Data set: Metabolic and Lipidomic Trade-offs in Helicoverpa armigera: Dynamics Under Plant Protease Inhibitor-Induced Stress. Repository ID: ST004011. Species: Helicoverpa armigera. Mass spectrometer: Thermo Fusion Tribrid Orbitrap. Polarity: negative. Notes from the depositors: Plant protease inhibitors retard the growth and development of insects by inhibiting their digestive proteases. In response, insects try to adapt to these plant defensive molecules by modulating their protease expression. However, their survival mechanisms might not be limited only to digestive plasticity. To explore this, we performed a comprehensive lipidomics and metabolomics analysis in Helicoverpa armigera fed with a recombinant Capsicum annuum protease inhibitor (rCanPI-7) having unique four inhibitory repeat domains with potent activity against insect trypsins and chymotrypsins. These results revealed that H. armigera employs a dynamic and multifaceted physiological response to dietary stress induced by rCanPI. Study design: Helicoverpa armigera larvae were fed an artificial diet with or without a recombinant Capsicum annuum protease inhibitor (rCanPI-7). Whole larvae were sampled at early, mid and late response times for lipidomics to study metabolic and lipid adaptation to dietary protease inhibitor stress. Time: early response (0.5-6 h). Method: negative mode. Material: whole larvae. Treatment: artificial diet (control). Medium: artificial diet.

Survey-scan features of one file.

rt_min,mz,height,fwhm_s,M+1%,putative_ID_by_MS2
12.47,869.6002,1.1e5,21,52,C45H87N2NaO10P-
12.50,730.5759,8.5e5,12,44,
12.50,757.5832,1.4e5,5,-,
12.50,798.5636,1.1e5,18,56,
12.53,754.5765,6.3e6,14,46,C43H82NO7P [M-H]-
12.53,822.5632,9.9e5,14,47,
12.55,844.6070,4.1e5,20,48,PC 37:2; C45H86NO8P [M+HCOO]-
12.55,890.5500,2.9e5,14,50,
12.55,958.5371,1.2e5,14,50,
12.58,626.5734,3.2e5,12,45,C38H76NO5-
12.58,821.6399,2.1e5,16,51,
12.61,756.5900,3.4e6,14,43,C43H83NO7P-
12.61,656.5838,8.6e5,14,46,C39H78NO6-
12.61,824.5795,5.1e5,16,46,
12.61,772.5863,4.7e5,14,48,
12.61,791.6250,1.0e5,36,50,SM 37:0;O2; C42H87N2O6P [M+HCOO]-
12.61,646.5550,9.0e4,13,47,
12.64,712.6100,3.4e5,14,45,C42H82NO7-
12.67,680.5837,7.1e5,14,44,C41H78NO6-
12.67,668.5838,5.3e5,14,42,C40H78NO6-
12.67,957.7401,1.2e5,16,57,
12.70,833.6342,2.1e5,20,56,
12.70,892.5661,1.6e5,25,-,
12.73,638.5733,1.8e6,13,42,
12.73,806.5920,4.0e5,18,48,
12.73,798.6025,1.8e5,14,50,PE 40:2; C45H86NO8P [M-H]-
12.73,628.5442,1.3e5,14,40,
12.76,832.6075,5.4e6,20,49,
12.76,900.5946,1.0e6,20,49,
12.76,845.6383,3.6e5,16,57,
12.76,968.5820,3.2e5,22,50,
12.79,816.6129,1.9e5,20,55,C44H86NO7P [M+HCOO]-
12.79,1036.5696,1.3e5,22,49,
12.85,803.6289,1.9e6,18,50,C44H88N2O8P-
12.85,871.6156,3.4e5,20,52,C45H89N2NaO10P-
12.85,939.6032,1.4e5,22,51,
12.88,726.6256,1.1e6,13,47,C43H84NO7-
12.88,640.5889,8.3e5,13,43,C39H78NO5-
12.88,749.5882,3.2e5,13,65,
12.88,670.5997,3.0e5,13,46,C40H80NO6-
12.88,884.6386,1.1e5,20,59,PC 40:3; C48H90NO8P [M+HCOO]-
12.91,682.5993,7.5e5,13,44,C41H80NO6-
12.91,637.5889,1.3e5,13,38,
12.91,716.5968,1.2e5,16,47,
12.91,672.5705,9.8e4,18,51,
12.94,652.5886,2.3e5,13,42,
12.94,664.5887,1.8e5,13,44,C41H78NO5-
12.97,858.6225,1.2e6,20,51,PC 38:2; C46H88NO8P [M+HCOO]-
12.97,926.6101,2.1e5,22,53,C48H90NNaO12P-
13.00,959.7551,2.0e5,14,68,
13.00,933.7398,1.1e5,14,72,
13.00,978.7521,9.3e4,16,59,
13.03,758.6069,3.6e5,13,45,
13.03,782.6066,1.8e5,14,47,
13.09,684.6145,4.1e5,13,49,C41H82NO6-
13.12,847.6538,2.9e5,16,50,
13.12,805.6401,2.7e5,32,48,SM 38:0;O2; C43H89N2O6P [M+HCOO]-
13.12,728.6411,1.8e5,11,47,
13.12,654.6042,1.7e5,13,44,C40H80NO5-
13.12,740.6407,1.7e5,13,43,C44H86NO7-
13.12,710.6302,1.6e5,24,48,C43H84NO6-
13.12,495.4778,1.0e5,13,37,
13.15,666.6039,3.3e5,13,48,C41H80NO5-
13.24,817.6436,1.7e5,20,45,SM 39:1;O2; C44H89N2O6P [M+HCOO]-
13.24,846.6222,1.2e5,22,50,
13.27,935.7552,9.1e4,15,57,
13.34,668.6197,2.7e5,13,48,C41H82NO5-
13.34,961.7704,1.0e5,16,58,
13.37,293.1756,5.0e5,133,20,C17H25O4-
13.37,829.6435,1.6e5,20,48,SM 40:2;O2; C45H89N2O6P [M+HCOO]-
13.37,387.1140,1.1e5,120,-,
13.43,520.9095,4.2e5,70,-,
13.43,588.8970,3.2e5,70,11,
13.43,724.8719,1.1e5,58,-,
13.66,578.8682,1.7e5,66,-,
13.66,656.8845,1.7e5,69,-,
13.66,646.8557,1.1e5,68,11,
13.69,831.6591,1.4e5,20,55,
13.72,860.6377,3.0e5,23,50,PC 38:1; C46H90NO8P [M+HCOO]-
14.01,886.6532,1.4e5,25,62,PC 40:2; C48H92NO8P [M+HCOO]-
14.13,384.9348,5.2e5,73,-,
14.18,374.9060,1.8e5,67,-,
14.20,442.8933,2.3e5,67,-,
14.20,510.8807,2.1e5,68,-,
14.23,452.9222,6.0e5,72,8,
14.23,306.9187,1.8e5,70,-,
14.23,238.9313,9.8e4,66,-,
14.25,316.9474,5.7e5,76,-,
14.25,248.9602,3.1e5,76,-,
15.08,975.8060,1.3e5,12,66,
16.36,374.9073,3.4e5,138,-,
16.45,500.8538,1.6e5,114,-,
16.48,704.8168,1.6e5,109,-,
16.57,502.8508,9.9e4,112,-,
16.72,568.8415,1.8e5,111,11,
16.72,432.8660,1.2e5,115,8,
16.72,376.9043,1.1e5,138,7,
16.74,772.8045,1.1e5,109,-,
16.77,308.9168,1.0e5,135,-,
16.80,636.8292,1.7e5,112,-,
16.86,238.9321,1.5e5,138,-,
16.89,638.8260,1.1e5,111,-,
16.95,510.8825,5.4e5,127,-,
17.01,570.8383,1.1e5,112,-,
17.07,706.8137,9.9e4,109,-,
17.13,442.8949,4.8e5,136,-,
17.16,512.8793,1.6e5,125,-,
17.22,444.8919,1.6e5,137,-,
17.28,306.9197,2.9e5,138,-,
17.43,580.8669,1.7e5,123,12,
17.52,716.8425,1.1e5,111,-,
